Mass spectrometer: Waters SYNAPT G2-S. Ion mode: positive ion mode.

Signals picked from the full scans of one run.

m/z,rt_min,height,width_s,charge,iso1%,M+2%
249.182,11.30,1.2e3,16,-,-,-
273.109,11.32,3.9e3,7,1,10,-
149.018,11.32,2.1e3,7,-,-,-
284.332,11.36,3.3e3,6,1,22,-
241.175,11.36,1.4e3,5,-,-,-
227.198,11.36,7.4e2,13,-,-,-
283.263,11.36,6.2e2,17,-,-,-
126.954,11.36,5.4e2,18,-,-,-
211.166,11.41,5.8e2,19,-,-,-
413.144,11.43,7.4e2,31,-,-,-
315.196,11.43,6.6e2,13,-,-,-
122.958,11.43,5.4e2,37,-,-,-
326.381,11.45,8.0e3,6,1,23,-
200.197,11.45,3.3e3,6,-,-,-
299.220,11.45,1.5e3,6,-,-,-
199.165,11.45,6.9e2,6,-,-,-
255.191,11.45,6.9e2,9,-,-,-
327.080,11.48,1.9e4,6,1,21,-
349.064,11.48,2.1e3,5,-,-,-
111.085,11.48,6.7e2,27,-,-,-
479.285,11.51,8.7e2,8,-,-,-
416.381,11.51,7.8e2,10,-,-,-
243.883,11.51,7.6e2,16,-,-,-
397.169,11.53,9.9e2,72,-,-,-
437.324,11.60,1.8e3,3,-,-,-
296.296,11.60,1.6e3,6,-,-,-
285.095,11.60,1.3e3,8,-,-,-
237.183,11.60,6.7e2,8,-,-,-
217.103,11.60,6.3e2,21,-,-,-
783.351,11.60,5.7e2,14,-,-,-
284.296,11.62,1.1e3,12,-,-,-
662.297,11.62,5.0e2,5,-,-,-
289.155,11.64,5.9e3,6,-,-,-
98.977,11.64,5.0e3,6,-,-,-
267.172,11.64,3.2e3,6,-,-,-
211.107,11.64,3.0e3,6,1,10,-
155.041,11.64,2.3e3,6,-,-,-
839.326,11.64,1.1e3,16,-,-,-
124.958,11.64,8.2e2,106,-,-,-
449.274,11.64,5.5e2,7,-,-,-
818.398,11.64,5.3e2,35,-,-,-
235.167,11.67,7.6e3,7,1,9,-
177.122,11.67,1.0e3,13,-,-,-
236.169,11.67,9.8e2,29,-,-,-
358.178,11.67,5.4e2,33,-,-,-
161.091,11.71,5.9e3,12,-,-,-
249.183,11.71,4.2e3,11,1,16,-
133.058,11.71,1.9e3,9,-,-,-
241.217,11.71,7.9e2,17,-,-,-
159.113,11.71,7.5e2,12,-,-,-
430.399,11.74,6.5e3,7,-,-,-
275.110,11.74,3.3e3,7,-,-,-
360.367,11.74,1.4e3,9,-,-,-
209.150,11.74,1.2e3,9,-,-,-
565.370,11.74,1.0e3,11,-,-,-
241.212,11.74,9.5e2,9,-,-,-
543.354,11.74,9.0e2,9,-,-,-
587.386,11.74,9.0e2,15,-,-,-
263.197,11.74,6.1e2,18,-,-,-
357.175,11.80,1.8e3,57,-,-,-
457.303,11.80,1.7e3,13,1,33,-
283.079,11.80,1.6e3,16,-,-,-
499.328,11.80,1.1e3,9,-,-,-
521.342,11.80,1.1e3,9,2,50,-
980.640,11.80,8.2e2,11,-,-,-
282.278,11.80,6.7e2,26,-,-,-
297.220,11.80,6.2e2,15,-,-,-
876.566,11.80,5.8e2,11,-,-,-
451.289,11.80,5.4e2,21,-,-,-
936.611,11.82,2.1e3,9,1,56,-
479.282,11.82,1.9e3,13,1,20,-
477.313,11.82,9.6e2,11,-,-,-
832.545,11.82,9.5e2,9,-,-,-
105.064,11.82,8.8e2,13,-,-,-
495.256,11.82,6.8e2,24,1,33,-
339.162,11.82,5.7e2,24,-,-,-
441.308,11.82,5.4e2,39,-,-,-
892.583,11.86,5.0e3,7,1,52,12
355.229,11.86,3.0e3,6,-,-,-
577.223,11.86,2.9e3,7,1,38,-
561.249,11.86,2.0e3,7,1,45,-
400.387,11.86,1.7e3,6,-,-,-
377.212,11.86,1.7e3,6,-,-,-
312.366,11.86,1.2e3,7,-,-,-
556.292,11.86,1.0e3,6,-,-,-
255.136,11.86,8.9e2,11,-,-,-
365.141,11.89,3.0e4,9,1,19,3
381.116,11.89,7.1e3,9,1,20,-
848.554,11.89,7.0e3,8,1,39,12
325.215,11.89,3.3e3,11,1,18,-
163.070,11.89,3.0e3,9,1,15,-
105.027,11.89,2.1e3,9,-,-,-
118.059,11.89,9.2e2,22,-,-,-
804.523,11.92,6.0e3,9,1,38,-
760.493,11.92,2.5e3,11,-,-,-
371.191,11.92,9.3e2,24,1,37,39
978.440,11.92,8.6e2,13,1,57,-
309.206,11.92,5.8e2,9,-,-,-
326.218,11.92,4.9e2,74,-,-,-
505.197,11.95,1.3e4,9,1,25,11
